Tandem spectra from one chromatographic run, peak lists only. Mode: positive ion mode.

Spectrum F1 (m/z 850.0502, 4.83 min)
peak_list <- data.frame(mz_array = c(139.069, 175.987, 299.924, 347.187, 399.242, 415.197, 487.149, 508.229, 543.961, 563.955, 675.981, 807.999, 808.998, 850.040),
  intensity_array = c(6, 9, 7, 6, 8, 6, 6, 6, 7, 8, 13, 100, 17, 57))

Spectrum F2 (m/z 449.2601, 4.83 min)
peak_list <- data.frame(mz_array = c(163.154, 215.110, 229.208, 235.201, 245.124, 249.151, 293.245, 333.219, 411.286, 431.255, 434.322, 447.223, 447.280, 449.264),
  intensity_array = c(23, 20, 20, 26, 18, 20, 22, 18, 20, 32, 20, 28, 54, 100))

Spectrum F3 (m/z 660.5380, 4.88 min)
peak_list <- data.frame(mz_array = c(125.098, 165.092, 199.197, 229.146, 280.261, 298.271, 300.166, 316.284, 317.288, 335.213, 349.203, 367.259, 465.251, 641.296),
  intensity_array = c(14, 9, 8, 6, 17, 9, 7, 100, 12, 6, 7, 9, 7, 6))

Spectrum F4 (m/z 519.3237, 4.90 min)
peak_list <- data.frame(mz_array = c(99.081, 101.059, 221.116, 265.138, 267.156, 286.097, 300.240, 361.192, 383.246, 453.956, 485.309, 504.368, 517.316, 519.326),
  intensity_array = c(9, 8, 6, 6, 8, 7, 7, 8, 7, 7, 7, 7, 42, 100))

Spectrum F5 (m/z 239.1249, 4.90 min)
peak_list <- data.frame(mz_array = c(190.960, 197.075, 211.204, 221.072, 221.185, 239.127),
  intensity_array = c(4, 12, 14, 20, 15, 100))

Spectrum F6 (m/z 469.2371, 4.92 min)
peak_list <- data.frame(mz_array = c(107.052, 143.090, 172.110, 177.092, 191.071, 265.160, 271.145, 281.135, 418.207, 437.299, 449.294, 466.290, 467.289, 469.241),
  intensity_array = c(8, 7, 6, 6, 7, 7, 6, 9, 6, 6, 8, 6, 10, 100))

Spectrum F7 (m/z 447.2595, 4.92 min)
peak_list <- data.frame(mz_array = c(166.058, 207.102, 207.129, 227.126, 245.141, 246.145, 259.154, 301.198, 305.165, 333.194, 427.327, 429.258, 430.245, 445.254),
  intensity_array = c(11, 15, 11, 12, 100, 34, 14, 11, 11, 11, 13, 17, 16, 11))

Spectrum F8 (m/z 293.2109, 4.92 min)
peak_list <- data.frame(mz_array = c(121.027, 123.084, 163.118, 168.106, 175.096, 179.112, 223.129, 235.132, 237.097, 257.194, 275.215, 277.212, 291.268, 293.207),
  intensity_array = c(17, 23, 26, 16, 23, 18, 30, 22, 26, 21, 18, 27, 19, 100))

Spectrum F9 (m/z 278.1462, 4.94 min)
peak_list <- data.frame(mz_array = c(115.077, 149.089, 151.074, 207.134, 218.153, 221.150, 250.971, 260.197, 262.182, 276.197, 276.227, 278.143),
  intensity_array = c(16, 13, 23, 15, 11, 14, 18, 13, 13, 19, 18, 100))

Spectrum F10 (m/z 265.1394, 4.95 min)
peak_list <- data.frame(mz_array = c(99.046, 109.100, 111.116, 125.098, 133.095, 141.093, 147.110, 195.125, 207.061, 229.208, 233.069, 235.070, 247.210, 265.141),
  intensity_array = c(23, 20, 18, 21, 17, 17, 17, 15, 4, 18, 17, 21, 31, 100))

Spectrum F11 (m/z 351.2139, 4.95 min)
peak_list <- data.frame(mz_array = c(107.088, 149.062, 155.106, 179.147, 181.090, 189.094, 209.155, 261.219, 271.195, 274.103, 281.117, 334.206, 349.205, 351.213),
  intensity_array = c(14, 18, 19, 13, 13, 18, 13, 15, 15, 18, 15, 15, 31, 100))

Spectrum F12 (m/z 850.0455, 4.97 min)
peak_list <- data.frame(mz_array = c(228.910, 287.997, 297.934, 315.202, 451.956, 533.274, 552.298, 578.757, 675.976, 676.994, 808.003, 809.020, 810.008, 850.036),
  intensity_array = c(4, 10, 7, 5, 6, 5, 5, 5, 8, 7, 100, 15, 6, 35))

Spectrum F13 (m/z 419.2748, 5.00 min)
peak_list <- data.frame(mz_array = c(103.056, 127.040, 189.081, 195.100, 203.182, 206.114, 218.126, 221.077, 222.156, 273.180, 367.173, 401.257, 417.217, 417.266),
  intensity_array = c(65, 63, 55, 42, 52, 55, 40, 45, 54, 39, 45, 61, 81, 100))

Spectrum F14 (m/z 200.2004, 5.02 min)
peak_list <- data.frame(mz_array = c(88.073, 138.097, 163.147, 200.202),
  intensity_array = c(16, 8, 4, 100))

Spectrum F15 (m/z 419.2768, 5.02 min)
peak_list <- data.frame(mz_array = c(109.061, 134.101, 143.109, 151.113, 161.095, 222.081, 229.139, 240.172, 321.184, 327.241, 399.203, 402.245, 417.226, 417.259),
  intensity_array = c(49, 54, 68, 58, 54, 67, 50, 58, 52, 65, 68, 53, 100, 97))

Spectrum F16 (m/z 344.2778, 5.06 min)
peak_list <- data.frame(mz_array = c(85.027, 86.028, 125.089, 164.074, 213.155, 215.177, 226.174, 236.162, 240.231, 253.210, 274.197, 294.285, 299.138, 344.275),
  intensity_array = c(8, 6, 8, 5, 5, 5, 5, 5, 21, 4, 5, 4, 5, 100))

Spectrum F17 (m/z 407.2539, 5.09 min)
peak_list <- data.frame(mz_array = c(185.129, 281.154, 307.191, 309.142, 346.115, 373.099, 374.101, 387.223, 388.231, 389.250, 389.269, 405.219, 405.260, 407.250),
  intensity_array = c(20, 11, 15, 13, 16, 70, 18, 11, 10, 11, 11, 25, 10, 100))

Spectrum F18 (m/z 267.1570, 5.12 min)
peak_list <- data.frame(mz_array = c(111.078, 157.124, 163.140, 210.121, 221.189, 237.150, 250.152, 251.200, 265.147, 267.154),
  intensity_array = c(19, 10, 13, 14, 13, 14, 18, 9, 14, 100))

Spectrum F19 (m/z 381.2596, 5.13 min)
peak_list <- data.frame(mz_array = c(95.083, 109.065, 125.095, 150.093, 155.107, 209.048, 227.099, 311.184, 313.020, 317.167, 366.200, 379.205, 379.245, 381.261),
  intensity_array = c(1, 1, 2, 2, 1, 2, 1, 2, 2, 2, 1, 5, 3, 100))

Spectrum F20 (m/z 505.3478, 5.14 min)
peak_list <- data.frame(mz_array = c(161.097, 200.978, 207.187, 275.088, 286.163, 321.167, 341.161, 485.302, 487.295, 489.338, 490.280, 503.262, 503.331, 505.342),
  intensity_array = c(24, 15, 14, 14, 13, 24, 15, 14, 38, 18, 14, 30, 49, 100))

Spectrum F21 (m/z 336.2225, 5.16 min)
peak_list <- data.frame(mz_array = c(121.106, 161.136, 172.078, 177.106, 177.161, 178.098, 178.136, 183.099, 209.127, 238.108, 245.118, 318.207, 334.288, 336.218),
  intensity_array = c(42, 61, 42, 56, 58, 56, 57, 55, 41, 41, 42, 77, 42, 100))

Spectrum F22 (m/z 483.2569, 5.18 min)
peak_list <- data.frame(mz_array = c(163.082, 183.132, 184.076, 191.105, 211.098, 223.097, 235.106, 250.113, 267.127, 276.202, 295.151, 449.289, 467.334, 483.256),
  intensity_array = c(10, 9, 10, 10, 9, 8, 12, 8, 22, 12, 14, 12, 10, 100))

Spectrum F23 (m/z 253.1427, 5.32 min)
peak_list <- data.frame(mz_array = c(153.127, 177.091, 178.096, 191.110, 191.139, 191.176, 191.239, 194.118, 235.188, 237.218, 238.238, 253.143),
  intensity_array = c(9, 10, 9, 3, 6, 8, 2, 6, 6, 11, 7, 100))

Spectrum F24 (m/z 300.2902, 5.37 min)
peak_list <- data.frame(mz_array = c(86.030, 109.099, 151.152, 159.003, 171.077, 239.242, 253.189, 257.250, 258.255, 281.209, 281.246, 282.285, 283.224, 284.298),
  intensity_array = c(38, 36, 54, 42, 48, 100, 35, 37, 51, 52, 36, 76, 53, 39))

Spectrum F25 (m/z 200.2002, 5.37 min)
peak_list <- data.frame(mz_array = c(115.072, 125.094, 182.083, 200.198),
  intensity_array = c(11, 18, 11, 100))

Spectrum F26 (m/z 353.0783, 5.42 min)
peak_list <- data.frame(mz_array = c(104.110, 149.055, 153.066, 159.117, 193.128, 202.088, 243.204, 279.220, 289.176, 290.242, 333.202, 335.213, 351.222, 353.081),
  intensity_array = c(21, 33, 17, 17, 18, 22, 21, 20, 21, 23, 30, 19, 20, 100))

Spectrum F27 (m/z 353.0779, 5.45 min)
peak_list <- data.frame(mz_array = c(105.070, 107.085, 135.110, 139.107, 143.107, 163.112, 175.107, 193.970, 215.106, 252.012, 300.028, 313.206, 327.139, 353.074),
  intensity_array = c(17, 19, 16, 13, 17, 12, 15, 14, 17, 15, 13, 14, 13, 100))

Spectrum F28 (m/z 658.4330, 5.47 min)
peak_list <- data.frame(mz_array = c(123.086, 278.289, 295.017, 308.293, 309.300, 326.312, 327.314, 335.222, 337.108, 338.106, 344.318, 345.325, 421.309, 655.382),
  intensity_array = c(4, 9, 4, 37, 3, 12, 4, 4, 5, 5, 100, 30, 4, 5))

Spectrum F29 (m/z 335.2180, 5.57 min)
peak_list <- data.frame(mz_array = c(83.087, 117.053, 139.101, 139.149, 149.060, 171.131, 195.135, 235.133, 237.110, 291.230, 312.171, 333.210, 333.315, 335.217),
  intensity_array = c(5, 6, 5, 5, 7, 5, 6, 5, 7, 5, 6, 18, 17, 100))

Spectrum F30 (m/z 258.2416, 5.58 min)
peak_list <- data.frame(mz_array = c(76.074, 85.954, 87.048, 95.081, 97.102, 103.076, 111.078, 123.122, 203.169, 214.136, 219.209, 239.197, 240.238, 245.125),
  intensity_array = c(100, 18, 50, 45, 60, 56, 52, 13, 40, 25, 43, 35, 49, 54))

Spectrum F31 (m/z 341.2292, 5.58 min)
peak_list <- data.frame(mz_array = c(106.048, 180.065, 215.099, 241.074, 245.129, 249.143, 295.230, 301.211, 323.249, 324.261, 339.212, 339.251, 339.305, 341.234),
  intensity_array = c(42, 9, 9, 10, 17, 14, 11, 12, 13, 21, 11, 15, 11, 100))

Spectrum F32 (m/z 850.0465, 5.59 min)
peak_list <- data.frame(mz_array = c(159.075, 177.979, 188.107, 250.115, 289.917, 411.941, 427.183, 471.952, 563.947, 675.967, 807.994, 808.991, 847.520, 850.048),
  intensity_array = c(7, 9, 7, 9, 7, 7, 7, 8, 10, 20, 100, 29, 8, 31))

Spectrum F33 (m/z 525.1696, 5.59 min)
peak_list <- data.frame(mz_array = c(129.092, 143.105, 155.107, 193.069, 199.086, 221.083, 223.134, 255.121, 397.181, 471.347, 505.344, 507.348, 523.306, 525.171),
  intensity_array = c(5, 6, 8, 5, 6, 4, 7, 5, 5, 8, 9, 8, 6, 100))

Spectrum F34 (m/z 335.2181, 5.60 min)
peak_list <- data.frame(mz_array = c(105.067, 109.099, 181.120, 209.103, 224.114, 237.149, 239.160, 281.138, 301.236, 316.191, 317.206, 317.262, 333.228, 333.267),
  intensity_array = c(95, 66, 62, 100, 47, 45, 53, 55, 51, 67, 83, 63, 53, 58))

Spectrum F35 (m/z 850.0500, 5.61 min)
peak_list <- data.frame(mz_array = c(227.924, 228.907, 269.111, 299.932, 317.936, 425.196, 451.953, 563.962, 675.978, 807.993, 808.998, 809.990, 848.441, 850.037),
  intensity_array = c(6, 7, 5, 14, 5, 5, 6, 6, 11, 100, 26, 9, 5, 62))

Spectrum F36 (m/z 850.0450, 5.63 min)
peak_list <- data.frame(mz_array = c(99.041, 227.921, 290.180, 320.909, 409.948, 411.948, 437.187, 490.257, 543.959, 583.967, 675.977, 807.997, 809.003, 850.039),
  intensity_array = c(9, 7, 5, 7, 5, 6, 6, 5, 5, 5, 14, 100, 23, 23))

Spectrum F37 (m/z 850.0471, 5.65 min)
peak_list <- data.frame(mz_array = c(176.999, 228.913, 245.141, 299.922, 357.145, 375.212, 538.304, 543.950, 563.963, 655.979, 675.981, 808.003, 809.009, 850.047),
  intensity_array = c(5, 7, 5, 5, 4, 5, 5, 5, 5, 8, 20, 100, 25, 37))

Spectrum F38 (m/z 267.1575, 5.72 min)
peak_list <- data.frame(mz_array = c(95.094, 99.082, 149.094, 153.123, 165.069, 209.123, 231.209, 249.195, 251.200, 251.235, 267.156),
  intensity_array = c(9, 18, 10, 13, 11, 9, 12, 9, 31, 14, 100))

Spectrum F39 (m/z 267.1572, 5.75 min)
peak_list <- data.frame(mz_array = c(97.061, 97.104, 121.098, 152.104, 159.100, 159.116, 181.160, 185.190, 209.116, 217.114, 231.139, 249.145, 251.192, 267.161),
  intensity_array = c(10, 6, 10, 8, 6, 8, 6, 8, 6, 6, 8, 5, 13, 100))

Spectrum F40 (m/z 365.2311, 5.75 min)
peak_list <- data.frame(mz_array = c(95.087, 109.069, 151.084, 203.171, 209.104, 227.125, 305.205, 311.239, 329.244, 345.206, 363.209, 363.244, 363.323, 365.229),
  intensity_array = c(16, 16, 14, 12, 12, 12, 12, 18, 16, 12, 22, 33, 17, 100))

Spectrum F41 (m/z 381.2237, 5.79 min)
peak_list <- data.frame(mz_array = c(135.115, 163.148, 181.087, 205.118, 215.179, 237.219, 321.222, 335.247, 347.253, 363.303, 364.252, 379.203, 379.243, 381.223),
  intensity_array = c(5, 5, 6, 9, 6, 7, 6, 6, 8, 6, 7, 15, 16, 100))

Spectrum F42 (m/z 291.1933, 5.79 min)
peak_list <- data.frame(mz_array = c(121.099, 191.115, 193.127, 233.191, 239.111, 269.102, 272.022, 275.202, 289.166, 289.202, 291.195),
  intensity_array = c(14, 15, 11, 12, 9, 16, 3, 22, 11, 10, 100))

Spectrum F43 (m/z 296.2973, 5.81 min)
peak_list <- data.frame(mz_array = c(95.088, 111.073, 137.128, 163.073, 168.138, 171.116, 222.233, 223.040, 223.197, 237.217, 251.199, 255.225, 277.212, 296.294),
  intensity_array = c(2, 3, 2, 3, 2, 3, 2, 2, 2, 2, 3, 2, 5, 100))

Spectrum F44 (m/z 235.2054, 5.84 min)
peak_list <- data.frame(mz_array = c(113.966, 137.978, 207.134, 217.187, 218.201),
  intensity_array = c(100, 16, 53, 76, 85))

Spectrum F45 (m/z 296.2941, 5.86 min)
peak_list <- data.frame(mz_array = c(91.055, 95.087, 111.078, 163.152, 172.151, 179.138, 185.153, 237.220, 263.202, 266.290, 277.116, 278.220, 279.241, 296.290),
  intensity_array = c(8, 10, 9, 9, 8, 10, 7, 8, 8, 7, 9, 7, 9, 100))

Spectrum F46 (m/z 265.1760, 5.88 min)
peak_list <- data.frame(mz_array = c(125.136, 208.133, 217.193, 219.215, 247.195),
  intensity_array = c(38, 99, 58, 100, 28))

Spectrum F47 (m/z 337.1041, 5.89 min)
peak_list <- data.frame(mz_array = c(108.085, 127.108, 143.120, 177.086, 183.105, 252.120, 253.169, 273.183, 289.180, 291.234, 319.214, 335.229, 335.288, 337.101),
  intensity_array = c(9, 9, 12, 9, 9, 10, 9, 8, 10, 11, 13, 18, 10, 100))

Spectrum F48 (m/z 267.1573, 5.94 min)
peak_list <- data.frame(mz_array = c(141.130, 149.132, 163.109, 183.011, 189.171, 209.193, 221.147, 221.186, 248.218, 249.144, 250.191, 265.145, 265.228, 267.155),
  intensity_array = c(27, 15, 16, 17, 13, 11, 12, 10, 12, 18, 11, 17, 14, 100))

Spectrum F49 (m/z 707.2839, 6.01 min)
peak_list <- data.frame(mz_array = c(159.114, 236.131, 275.196, 327.137, 345.222, 355.200, 365.136, 366.139, 421.223, 487.271, 493.367, 579.960, 693.386, 705.427),
  intensity_array = c(13, 11, 13, 10, 10, 12, 100, 17, 12, 10, 12, 11, 10, 12))

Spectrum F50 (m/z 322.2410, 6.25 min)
peak_list <- data.frame(mz_array = c(174.055, 177.126, 185.117, 193.151, 215.179, 234.129, 245.228, 259.243, 277.227, 283.266, 291.194, 303.206, 305.237, 320.197),
  intensity_array = c(40, 29, 34, 31, 40, 28, 41, 39, 100, 31, 38, 38, 35, 55))

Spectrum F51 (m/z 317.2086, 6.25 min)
peak_list <- data.frame(mz_array = c(87.043, 98.100, 111.112, 145.088, 149.059, 157.117, 181.163, 219.211, 223.133, 232.862, 245.226, 257.211, 283.230, 317.206),
  intensity_array = c(11, 11, 7, 10, 33, 12, 9, 8, 10, 9, 9, 13, 11, 100))

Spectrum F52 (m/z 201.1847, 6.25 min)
peak_list <- data.frame(mz_array = c(117.091, 147.118, 201.188),
  intensity_array = c(10, 7, 100))

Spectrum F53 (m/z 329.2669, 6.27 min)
peak_list <- data.frame(mz_array = c(97.067, 117.055, 121.103, 137.057, 177.137, 217.202, 218.194, 235.216, 269.209, 289.157, 294.302, 295.243, 305.079, 313.329),
  intensity_array = c(11, 100, 13, 12, 19, 20, 9, 12, 9, 10, 8, 12, 10, 11))

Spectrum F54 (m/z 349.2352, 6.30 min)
peak_list <- data.frame(mz_array = c(119.088, 121.064, 181.081, 189.161, 191.172, 195.122, 204.171, 217.203, 239.135, 285.177, 347.218, 347.245, 349.231),
  intensity_array = c(15, 6, 8, 6, 6, 7, 3, 9, 10, 6, 5, 8, 100))

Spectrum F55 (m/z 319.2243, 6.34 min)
peak_list <- data.frame(mz_array = c(108.085, 151.110, 227.058, 241.215, 261.181, 274.183, 279.230, 281.253, 285.230, 301.207, 302.216, 317.227, 317.249, 319.227),
  intensity_array = c(5, 10, 6, 6, 7, 5, 9, 5, 7, 36, 19, 8, 6, 100))

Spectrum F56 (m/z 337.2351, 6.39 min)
peak_list <- data.frame(mz_array = c(95.088, 96.079, 121.104, 133.087, 179.103, 187.109, 207.107, 207.136, 273.188, 277.224, 291.193, 321.242, 335.217, 337.233),
  intensity_array = c(10, 12, 11, 11, 7, 8, 10, 8, 7, 7, 30, 7, 21, 100))

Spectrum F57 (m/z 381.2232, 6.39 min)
peak_list <- data.frame(mz_array = c(111.084, 145.067, 159.012, 172.138, 245.197, 317.212, 341.219, 342.228, 343.185, 357.198, 359.225, 360.238, 363.312, 381.225),
  intensity_array = c(21, 25, 23, 22, 22, 21, 100, 33, 26, 22, 87, 35, 68, 24))

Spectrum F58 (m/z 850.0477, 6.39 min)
peak_list <- data.frame(mz_array = c(155.086, 227.933, 299.918, 319.936, 408.304, 411.937, 431.942, 506.346, 543.970, 675.982, 694.008, 808.012, 809.023, 850.059),
  intensity_array = c(7, 7, 6, 6, 7, 7, 6, 6, 15, 9, 6, 100, 19, 14))

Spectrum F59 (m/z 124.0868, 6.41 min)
peak_list <- data.frame(mz_array = c(123.116, 123.962, 124.038, 124.086, 124.149),
  intensity_array = c(8, 3, 14, 100, 2))

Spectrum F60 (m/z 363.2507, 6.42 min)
peak_list <- data.frame(mz_array = c(124.039, 181.116, 195.129, 233.157, 234.166, 247.131, 257.186, 327.192, 328.238, 338.152, 340.177, 347.222, 347.258, 361.239),
  intensity_array = c(35, 34, 69, 37, 28, 45, 31, 39, 33, 32, 37, 28, 45, 100))

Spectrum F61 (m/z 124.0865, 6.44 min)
peak_list <- data.frame(mz_array = c(123.117, 123.967, 124.087, 124.276),
  intensity_array = c(10, 7, 100, 3))

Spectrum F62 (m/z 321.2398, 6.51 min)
peak_list <- data.frame(mz_array = c(113.092, 125.100, 137.137, 163.147, 185.130, 194.118, 221.152, 231.223, 255.205, 277.211, 299.140, 303.288, 319.223, 321.237),
  intensity_array = c(4, 5, 6, 6, 5, 5, 6, 4, 5, 7, 4, 6, 14, 100))

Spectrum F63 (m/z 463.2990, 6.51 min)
peak_list <- data.frame(mz_array = c(141.168, 167.112, 175.146, 177.105, 179.142, 183.214, 267.093, 283.176, 398.346, 444.317, 461.257, 461.294, 461.373, 463.302),
  intensity_array = c(10, 12, 13, 10, 10, 12, 11, 10, 14, 10, 12, 26, 13, 100))

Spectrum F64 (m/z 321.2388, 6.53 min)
peak_list <- data.frame(mz_array = c(125.095, 165.129, 175.154, 179.145, 192.141, 199.134, 211.206, 277.215, 285.240, 290.203, 303.253, 305.246, 319.224, 321.238),
  intensity_array = c(10, 10, 11, 10, 25, 10, 10, 23, 30, 10, 12, 16, 44, 100))

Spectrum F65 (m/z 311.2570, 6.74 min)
peak_list <- data.frame(mz_array = c(81.073, 95.086, 112.038, 125.104, 161.058, 197.157, 209.154, 243.220, 275.207, 278.189, 293.241, 309.206, 309.240, 311.260),
  intensity_array = c(12, 8, 8, 14, 9, 12, 12, 8, 8, 8, 12, 26, 10, 100))

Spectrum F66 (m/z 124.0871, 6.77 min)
peak_list <- data.frame(mz_array = c(123.080, 123.112, 123.966, 124.041, 124.086),
  intensity_array = c(13, 20, 26, 13, 100))

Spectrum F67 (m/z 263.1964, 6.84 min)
peak_list <- data.frame(mz_array = c(111.115, 185.052, 207.094),
  intensity_array = c(100, 86, 76))

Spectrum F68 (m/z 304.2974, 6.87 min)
peak_list <- data.frame(mz_array = c(101.055, 119.087, 135.118, 167.004, 172.125, 175.113, 175.147, 247.140, 253.219, 261.191, 263.202, 269.246, 287.126, 304.301),
  intensity_array = c(3, 3, 4, 4, 4, 4, 3, 3, 5, 3, 5, 4, 3, 100))

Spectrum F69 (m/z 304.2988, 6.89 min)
peak_list <- data.frame(mz_array = c(123.121, 131.105, 145.082, 149.135, 151.149, 163.152, 231.206, 259.205, 263.203, 266.258, 269.250, 270.243, 302.150, 304.303),
  intensity_array = c(9, 8, 6, 6, 7, 6, 5, 7, 23, 7, 15, 7, 8, 100))

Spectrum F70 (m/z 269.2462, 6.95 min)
peak_list <- data.frame(mz_array = c(111.117, 121.101, 137.136, 149.136, 193.195, 211.203, 214.187, 219.211, 229.217, 233.221, 237.221, 247.227, 251.233, 269.250),
  intensity_array = c(14, 17, 7, 10, 15, 10, 7, 42, 100, 11, 59, 12, 11, 79))

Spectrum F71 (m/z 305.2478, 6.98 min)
peak_list <- data.frame(mz_array = c(93.069, 107.068, 135.120, 137.100, 151.118, 163.144, 181.161, 199.162, 219.212, 241.198, 260.214, 302.225, 303.138, 305.250),
  intensity_array = c(12, 9, 9, 14, 14, 16, 12, 17, 18, 11, 12, 10, 10, 100))

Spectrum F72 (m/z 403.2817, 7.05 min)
peak_list <- data.frame(mz_array = c(163.070, 181.077, 255.233, 316.172, 325.281, 341.310, 361.038, 383.344, 384.322, 385.309, 400.302, 401.264, 401.317, 403.277),
  intensity_array = c(10, 9, 11, 7, 6, 7, 8, 8, 10, 12, 7, 13, 23, 100))

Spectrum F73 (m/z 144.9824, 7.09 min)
peak_list <- data.frame(mz_array = c(103.957, 121.965, 131.962, 133.959, 144.981),
  intensity_array = c(3, 56, 13, 6, 100))

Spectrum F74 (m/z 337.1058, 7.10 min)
peak_list <- data.frame(mz_array = c(97.094, 141.040, 163.148, 193.156, 247.200, 279.247, 283.204, 291.199, 321.276, 335.182, 335.211, 335.256, 337.106),
  intensity_array = c(15, 4, 6, 12, 10, 9, 11, 10, 8, 20, 18, 75, 100))

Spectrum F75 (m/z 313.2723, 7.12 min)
peak_list <- data.frame(mz_array = c(85.098, 107.084, 109.099, 147.122, 151.152, 184.073, 187.145, 235.245, 257.243, 266.219, 296.295, 297.280, 311.249, 313.270),
  intensity_array = c(10, 11, 10, 11, 9, 10, 9, 9, 30, 9, 13, 17, 12, 100))

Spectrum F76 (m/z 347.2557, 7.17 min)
peak_list <- data.frame(mz_array = c(109.103, 151.052, 165.080, 233.110, 251.133, 267.158, 289.210, 301.202, 318.173, 329.011, 329.285, 345.236),
  intensity_array = c(35, 12, 24, 22, 15, 20, 12, 31, 21, 30, 14, 100))

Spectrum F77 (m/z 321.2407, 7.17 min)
peak_list <- data.frame(mz_array = c(93.066, 109.103, 165.101, 201.147, 237.111, 243.209, 275.195, 277.217, 278.215, 279.158, 285.225, 319.224, 319.298, 321.238),
  intensity_array = c(4, 6, 3, 2, 4, 2, 2, 4, 3, 1, 2, 13, 2, 100))

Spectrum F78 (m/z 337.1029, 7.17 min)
peak_list <- data.frame(mz_array = c(165.092, 171.119, 189.125, 249.180, 267.172, 277.209, 281.263, 293.168, 297.137, 311.197, 321.322, 330.198, 335.167, 335.257),
  intensity_array = c(4, 13, 4, 3, 3, 19, 5, 4, 6, 5, 5, 5, 4, 100))

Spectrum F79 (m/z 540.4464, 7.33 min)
peak_list <- data.frame(mz_array = c(89.061, 133.086, 177.115, 221.147, 283.179, 285.281, 327.205, 329.304, 479.387, 523.424, 524.430, 525.433, 538.383, 540.453),
  intensity_array = c(5, 22, 10, 2, 4, 6, 11, 4, 4, 56, 25, 5, 3, 100))

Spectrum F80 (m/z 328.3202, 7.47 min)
peak_list <- data.frame(mz_array = c(85.028, 127.110, 217.159, 237.214, 253.215, 267.224, 267.266, 285.238, 310.317, 311.295, 312.318, 313.275, 326.274, 328.324),
  intensity_array = c(3, 3, 2, 3, 2, 3, 5, 3, 6, 6, 3, 4, 11, 100))

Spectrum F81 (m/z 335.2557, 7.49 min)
peak_list <- data.frame(mz_array = c(83.087, 230.135, 241.240, 252.871, 291.194, 292.234, 294.307, 318.301, 319.259, 322.100, 333.238, 333.315, 335.253),
  intensity_array = c(5, 3, 2, 1, 3, 3, 3, 2, 2, 2, 4, 2, 100))

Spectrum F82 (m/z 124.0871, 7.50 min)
peak_list <- data.frame(mz_array = c(107.057, 124.085),
  intensity_array = c(8, 100))

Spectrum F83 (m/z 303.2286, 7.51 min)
peak_list <- data.frame(mz_array = c(122.104, 131.067, 135.120, 145.100, 159.121, 166.094, 169.191, 259.195, 301.142),
  intensity_array = c(98, 93, 73, 95, 85, 65, 100, 78, 89))

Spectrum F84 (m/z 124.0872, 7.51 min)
peak_list <- data.frame(mz_array = c(123.090, 123.875, 123.964, 124.039, 124.087),
  intensity_array = c(11, 2, 8, 7, 100))

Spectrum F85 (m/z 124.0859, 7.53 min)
peak_list <- data.frame(mz_array = c(123.086, 123.108, 123.160, 123.964, 124.086),
  intensity_array = c(5, 4, 2, 18, 100))

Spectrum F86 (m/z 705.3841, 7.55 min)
peak_list <- data.frame(mz_array = c(143.109, 177.114, 309.182, 407.272, 580.001, 585.428, 586.444, 625.481, 626.484, 647.462, 703.425, 703.469, 703.523, 705.375),
  intensity_array = c(2, 3, 3, 2, 2, 5, 3, 3, 2, 2, 3, 4, 2, 100))

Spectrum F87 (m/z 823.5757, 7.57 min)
peak_list <- data.frame(mz_array = c(145.107, 163.115, 237.108, 287.207, 345.088, 381.191, 405.368, 441.257, 497.330, 559.224, 736.522, 820.516, 821.493, 821.556),
  intensity_array = c(62, 60, 55, 46, 72, 59, 56, 74, 64, 49, 56, 67, 72, 100))

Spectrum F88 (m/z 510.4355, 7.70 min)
peak_list <- data.frame(mz_array = c(109.094, 133.087, 141.166, 177.111, 211.244, 270.248, 283.174, 343.319, 449.388, 493.407, 494.416, 495.424, 508.374, 510.440),
  intensity_array = c(3, 16, 3, 12, 7, 4, 25, 5, 7, 100, 46, 8, 3, 76))

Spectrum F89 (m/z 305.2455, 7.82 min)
peak_list <- data.frame(mz_array = c(104.069, 127.073, 165.164, 283.150, 303.139, 303.246, 305.243),
  intensity_array = c(16, 15, 9, 11, 15, 12, 100))

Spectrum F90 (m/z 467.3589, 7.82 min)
peak_list <- data.frame(mz_array = c(135.114, 179.173, 209.074, 209.112, 300.270, 311.700, 407.324, 408.326, 451.347, 464.272, 465.254, 465.320, 465.353, 467.357),
  intensity_array = c(16, 12, 20, 14, 19, 13, 100, 20, 11, 11, 31, 28, 17, 66))

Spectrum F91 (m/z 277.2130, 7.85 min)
peak_list <- data.frame(mz_array = c(149.132, 191.179, 221.090, 230.993, 237.070, 237.126, 277.216),
  intensity_array = c(10, 9, 7, 8, 8, 8, 100))

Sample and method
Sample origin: Homo sapiens
Acquired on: maXis
Study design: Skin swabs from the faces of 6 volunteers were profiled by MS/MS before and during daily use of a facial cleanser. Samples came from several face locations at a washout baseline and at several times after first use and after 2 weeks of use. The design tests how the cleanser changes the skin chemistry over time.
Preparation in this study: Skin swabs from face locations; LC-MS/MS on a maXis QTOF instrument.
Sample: material: facial skin swab; time: day 1, 24 hours after first use; treatment: Colgate facial cleanser
Data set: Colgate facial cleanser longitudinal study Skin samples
